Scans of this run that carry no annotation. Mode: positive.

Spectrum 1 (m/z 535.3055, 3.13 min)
strong (>30%): 89.056 102.065 124.076 133.084 155.098 177.110 533.272
medium (5-30%): 144.074 146.092 168.106 188.104 221.108 221.133 222.118 233.796 238.117 243.115 243.147 302.153 323.143 323.194 325.124 325.162 333.094 337.105 338.108 359.070 361.066 375.223 379.200 389.055 458.962 486.164

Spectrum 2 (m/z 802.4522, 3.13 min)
strong (>30%): 802.453
medium (5-30%): 99.080 131.083 149.091 169.084 195.098 209.120 219.135 237.147 257.151 265.145 281.158 351.205 361.206 391.247 393.290 437.243 449.251 487.291 489.249 507.305 513.289 517.832 534.296 543.304 579.187 582.313 589.815 595.147 629.360 701.050 716.087 745.509 751.470 788.494 799.416

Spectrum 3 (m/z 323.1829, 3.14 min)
strong (>30%): 323.182
medium (5-30%): 249.144 321.174
weak (<5%): 105.026 109.097 115.036 123.035 127.111 133.101 137.058 150.060 152.080 179.102 190.079 197.005 201.097 209.072 222.127 238.048 238.086 238.114 261.202 285.066 287.065 290.137 292.080 303.234 305.185 305.215 306.103 306.180 313.181 314.715 320.216 321.030 321.070

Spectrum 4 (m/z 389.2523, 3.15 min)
strong (>30%): 389.251
weak (<5%): 89.057 109.062 127.120 135.076 181.078 181.126 184.169 188.114 203.104 203.138 205.066 216.040 217.139 221.084 233.076 235.094 247.100 249.183 251.060 257.186 266.094 275.061 284.159 287.159 287.227 291.099 300.091 325.112 332.092 343.139 347.190 355.187 369.126 372.748 387.228

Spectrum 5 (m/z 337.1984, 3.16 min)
strong (>30%): 337.197
medium (5-30%): 335.183
weak (<5%): 118.030 125.094 136.121 146.093 153.089 162.986 166.092 169.081 172.128 206.084 207.098 219.076 225.126 225.167 233.030 233.170 238.126 257.077 261.156 265.142 266.145 273.064 277.103 278.147 291.066 307.133 307.374 314.100 318.190 319.182 320.090 321.183 335.138 335.229

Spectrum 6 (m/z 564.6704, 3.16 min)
strong (>30%): 337.109
medium (5-30%): 80.048 89.059 124.079 133.082 134.086 136.093 137.057 146.090 155.095 177.110 188.103 199.122 206.778 210.119 249.111 249.147 250.144 252.049 265.165 301.145 326.155 337.190 338.113 338.203 339.116 347.211 355.146 386.132 388.210 415.218 453.203 491.082 509.213 562.219 562.286

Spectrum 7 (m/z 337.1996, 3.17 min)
strong (>30%): 337.199
medium (5-30%): 335.185
weak (<5%): 85.058 107.069 133.080 143.094 145.064 149.058 149.106 150.083 153.088 155.103 159.075 171.125 180.099 189.087 202.113 224.099 232.121 235.100 236.200 237.060 239.104 263.102 265.163 267.074 278.108 278.226 279.158 285.070 300.179 315.146 320.196 326.172 329.126 335.099

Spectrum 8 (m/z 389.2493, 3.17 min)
strong (>30%): 389.250
medium (5-30%): 387.184
weak (<5%): 76.034 95.047 109.055 125.091 141.088 153.055 187.096 187.975 188.103 191.061 191.088 203.060 203.135 207.040 211.134 224.039 236.115 253.083 271.111 274.170 296.118 303.230 315.225 324.087 325.153 329.151 333.169 344.172 353.157 355.228 357.138 359.178 373.189 387.022

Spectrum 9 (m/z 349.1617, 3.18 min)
strong (>30%): 349.165
weak (<5%): 101.056 113.053 123.040 123.083 139.071 147.117 153.087 165.082 169.006 173.109 185.134 193.116 197.151 206.097 207.100 211.141 217.084 230.118 236.098 237.109 245.113 263.057 266.170 268.090 269.104 271.087 280.817 287.121 293.202 297.119 299.226 325.823 333.201 347.117 347.182

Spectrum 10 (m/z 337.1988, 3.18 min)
strong (>30%): 337.198
medium (5-30%): 335.185
weak (<5%): 105.031 143.100 168.996 171.116 179.100 181.106 195.109 207.097 211.094 221.094 223.105 234.100 248.020 249.042 265.137 275.112 277.180 281.207 282.071 282.118 289.098 291.236 294.132 299.147 313.757 320.221 321.103 322.224 324.035 335.146 335.227

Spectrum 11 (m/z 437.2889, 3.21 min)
strong (>30%): 435.235 437.286
weak (<5%): 99.981 111.077 141.091 155.102 158.101 162.102 163.073 168.122 207.067 209.114 217.137 233.075 246.072 248.121 256.114 263.137 268.792 293.105 296.232 301.160 301.216 319.157 331.112 335.192 362.203 378.237 389.153 397.140 399.135 417.149 417.235 419.192 435.145 435.168

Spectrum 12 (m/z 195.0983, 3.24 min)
strong (>30%): 195.097
medium (5-30%): 95.080 113.940 123.039 129.015 131.954 133.102 135.041 138.053 153.022 154.939 170.968 173.787 184.075 185.078 186.089

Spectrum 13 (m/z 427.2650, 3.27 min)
strong (>30%): 425.232 427.268
medium (5-30%): 109.023 120.074 135.073 140.011 175.117 179.015 182.144 184.071 193.123 195.131 203.109 207.175 212.129 217.166 222.187 227.951 235.132 241.144 254.137 275.126 287.071 309.166 329.139 351.173 351.218 382.161 395.238 402.125 407.202 409.312 409.773 410.133 415.189 424.272

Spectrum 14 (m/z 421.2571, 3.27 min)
strong (>30%): 421.255
medium (5-30%): 184.073 207.099 419.158 419.239
weak (<5%): 102.060 115.072 123.071 143.109 149.043 167.068 181.077 183.133 193.079 195.105 205.083 223.099 229.132 246.101 258.082 281.129 317.171 322.158 331.097 331.217 336.209 349.111 351.179 365.211 373.700 387.148 388.127 403.205 411.174 418.674 419.111

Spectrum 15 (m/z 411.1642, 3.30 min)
strong (>30%): 411.166
medium (5-30%): 125.091 149.095 155.110 167.097 177.091 205.122 232.102 291.120 325.120 351.147 377.233 393.228 409.182 409.223 409.256
weak (<5%): 87.040 133.099 149.129 156.114 163.112 173.094 183.098 185.076 209.136 209.153 237.110 249.077 271.109 295.115 307.147 351.182 352.144 375.046 377.282 409.079

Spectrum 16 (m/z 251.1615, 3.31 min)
strong (>30%): 251.162
weak (<5%): 83.049 95.087 97.092 110.065 130.976 143.092 147.040 157.932 159.116 169.062 175.106 193.171 197.014 202.086 206.117 207.160 212.049 215.017 215.071 229.035 233.142 234.158 239.082 240.092 242.136 247.079 249.135

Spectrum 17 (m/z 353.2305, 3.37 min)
strong (>30%): 353.230
medium (5-30%): 351.216
weak (<5%): 121.060 123.077 126.043 149.095 155.107 179.034 187.096 195.078 197.154 224.109 233.115 234.121 235.088 235.135 236.165 241.096 244.093 251.105 252.008 252.094 258.100 267.119 275.177 276.175 283.083 291.124 301.147 311.055 313.093 320.179 333.210 337.100 351.141 351.175

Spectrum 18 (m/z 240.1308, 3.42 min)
strong (>30%): 163.074
medium (5-30%): 105.030 117.088 164.077

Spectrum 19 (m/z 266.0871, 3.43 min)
strong (>30%): 105.030 163.074 200.984 253.014
medium (5-30%): 81.019 126.943 126.982 137.131 148.038 149.060 149.096 150.979 151.100 161.130 164.076 167.981 177.086 182.973 194.971 204.991 205.016 205.072 205.154 207.033 207.107 209.117 212.985 213.990 235.010 242.094 247.132 248.175 254.007 264.120

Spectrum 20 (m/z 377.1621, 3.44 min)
strong (>30%): 258.101
medium (5-30%): 197.083 206.087 259.104
weak (<5%): 295.083

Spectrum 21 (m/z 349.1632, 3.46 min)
strong (>30%): 131.079 295.231 347.150 347.188
medium (5-30%): 106.036 109.027 123.076 145.049 153.131 155.145 163.027 164.992 165.116 167.072 177.125 181.118 191.108 191.142 192.121 193.121 195.050 219.087 219.144 227.139 233.074 250.155 258.106 267.158 301.106 312.199 314.736 315.169 319.147 323.051 329.218 332.194

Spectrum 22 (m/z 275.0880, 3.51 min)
strong (>30%): 275.089
medium (5-30%): 89.052 91.051 95.083 106.035 107.081 111.117 113.056 119.084 120.041 133.103 147.018 147.108 171.038 173.092 187.023 188.071 206.020 207.137 214.105 215.021 227.098 230.084 246.977 251.023 257.192 273.121

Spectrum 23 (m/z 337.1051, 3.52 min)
strong (>30%): 337.104
medium (5-30%): 335.217
weak (<5%): 179.046 195.125 211.096 258.103 267.079 267.760 285.056 302.176 308.142 317.391 328.662 335.095 335.180

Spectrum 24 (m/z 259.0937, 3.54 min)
strong (>30%): 259.094
weak (<5%): 137.056

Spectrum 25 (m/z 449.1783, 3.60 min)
strong (>30%): 449.177
medium (5-30%): 133.063 447.273
weak (<5%): 121.097 125.094 143.103 155.105 160.986 165.154 167.103 175.108 185.091 197.098 217.122 227.130 240.111 241.142 245.141 246.081 259.145 259.184 271.202 293.149 326.173 329.069 345.120 348.183 350.195 369.704 387.153 393.224 411.241 429.239 431.204 441.162 447.188

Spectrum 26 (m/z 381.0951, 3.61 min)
strong (>30%): 233.077 381.093
medium (5-30%): 153.085 234.081 240.157 379.210 379.277
weak (<5%): 89.020 121.099 127.104 147.119 149.059 151.109 163.072 187.146 190.050 201.129 201.162 225.090 237.168 248.069 253.044 257.224 263.075 282.145 283.124 284.102 291.131 325.119 327.231 345.249 346.254 350.717 361.201 363.204 365.161

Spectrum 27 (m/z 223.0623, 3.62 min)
strong (>30%): 223.063
medium (5-30%): 95.056 136.085 146.060 150.119 159.115 161.143 172.994 177.083 177.960 181.833 187.078 190.987 194.152 197.006 198.961 201.113 201.970 202.098 205.153 207.139 221.093

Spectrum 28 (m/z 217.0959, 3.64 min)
strong (>30%): 217.099
medium (5-30%): 155.139 158.150 163.016 173.078 176.087 184.095 185.043 195.961 196.049 199.074 209.069 215.019

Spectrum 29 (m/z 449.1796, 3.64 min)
strong (>30%): 149.057 449.177
medium (5-30%): 89.055 149.021 193.086 229.068 447.234 447.270
weak (<5%): 105.027 125.094 133.062 150.024 150.060 191.106 194.086 205.081 233.086 237.074 241.142 261.111 274.080 281.103 295.089 327.156 341.099 367.088 385.136 393.084 429.260 446.254 447.328

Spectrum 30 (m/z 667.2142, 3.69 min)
strong (>30%): 337.104 353.100
medium (5-30%): 338.110 351.218 354.106 609.253
weak (<5%): 355.108 665.356 665.433

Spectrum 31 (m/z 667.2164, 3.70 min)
strong (>30%): 337.102 353.099 609.254
medium (5-30%): 155.093 170.093 195.114 209.151 227.140 261.117 280.139 289.110 309.135 325.189 337.202 338.111 349.872 351.225 353.188 353.921 354.102 369.203 429.193 448.077 459.275 485.216 489.215 511.201 549.196 549.232 550.222 610.238 646.339 664.389 665.370 665.440 665.554

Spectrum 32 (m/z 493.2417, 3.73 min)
strong (>30%): 493.240
medium (5-30%): 121.022 123.075 169.060 201.129 205.116 233.078 251.164 261.177 293.169 305.205 342.103 343.178 364.129 389.190 389.258 437.343 449.174 473.359 477.273 490.238 490.323 491.258 491.298
weak (<5%): 121.041 139.036 153.132 177.129 180.034 189.087 257.231 285.131 314.238 320.151 326.150 465.763

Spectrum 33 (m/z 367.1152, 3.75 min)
strong (>30%): 365.136 367.117
medium (5-30%): 81.066 233.080 243.101 341.096 365.190 365.225
weak (<5%): 144.977 149.065 189.109 211.146 233.045 261.157 261.189 342.030 345.089 365.040

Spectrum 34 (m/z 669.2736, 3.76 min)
strong (>30%): 669.274
medium (5-30%): 549.230 609.255 610.257
weak (<5%): 167.079 169.100 181.095 187.104 227.141 288.169 298.152 325.178 337.102 338.103 353.097 354.100 369.171 371.205 395.200 409.168 429.184 489.207 490.223 529.957 549.281 550.231 551.239 568.583 606.108 611.243 665.440 666.339 666.379 667.276 667.323 667.375

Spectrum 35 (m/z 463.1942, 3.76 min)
strong (>30%): 463.194
medium (5-30%): 461.283
weak (<5%): 135.130 139.032 141.090 149.054 151.061 159.087 165.123 175.109 191.108 206.141 211.079 223.094 227.080 233.078 256.140 267.150 273.165 283.117 317.172 319.140 323.109 334.979 347.109 348.113 349.166 425.258 428.294 434.263 435.135 443.125 443.271 447.266 461.245 461.326

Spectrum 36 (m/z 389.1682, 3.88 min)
strong (>30%): 329.149 389.173
medium (5-30%): 106.066 110.068 111.075 123.032 132.063 134.115 135.014 141.047 147.114 149.058 151.070 153.024 157.026 181.049 213.114 216.086 217.077 257.031 266.122 273.089 285.067 309.025 322.262 333.108 334.268 350.195 350.214 353.272 370.176 371.181 371.280 384.189 387.175 387.233

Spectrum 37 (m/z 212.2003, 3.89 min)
strong (>30%): 149.056 212.200
medium (5-30%): 105.030 195.136
weak (<5%): 109.097 123.043 131.032 141.125 149.010 149.028 151.062 153.088 153.119 168.106 169.013 169.087 175.106 175.138 201.116 203.100

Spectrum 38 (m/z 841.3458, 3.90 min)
strong (>30%): 841.345
medium (5-30%): 721.309 781.329 782.327 783.345
weak (<5%): 81.028 91.051 176.115 279.172 339.197 340.213 366.414 395.174 399.231 423.094 449.257 488.304 489.294 495.110 513.287 517.316 541.227 601.263 661.279 722.308 744.184 769.091 782.390 785.422 799.834 829.722 834.241 837.451 839.332 839.364 839.460

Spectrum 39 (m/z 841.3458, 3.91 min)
strong (>30%): 841.346
medium (5-30%): 781.323 782.323
weak (<5%): 165.068 185.134 205.100 206.107 221.135 254.250 279.177 281.152 339.193 340.213 399.210 403.233 481.224 482.230 519.262 523.311 541.235 601.265 616.321 650.615 651.208 661.250 721.300 722.315 723.319 753.056 783.326 791.728 826.379 837.458 838.522 839.417 839.463

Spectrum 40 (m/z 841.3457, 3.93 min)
strong (>30%): 841.344
medium (5-30%): 781.325
weak (<5%): 221.129 222.136 279.171 339.196 340.199 399.216 481.222 541.253 601.244 602.259 661.287 662.282 721.303 722.314 723.314 770.236 782.326 783.336 784.340 837.391

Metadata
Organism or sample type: Homo sapiens
Instrument: maXis
Material: skin
Clinical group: healthy
Dataset: DrugMetabolism
Keywords: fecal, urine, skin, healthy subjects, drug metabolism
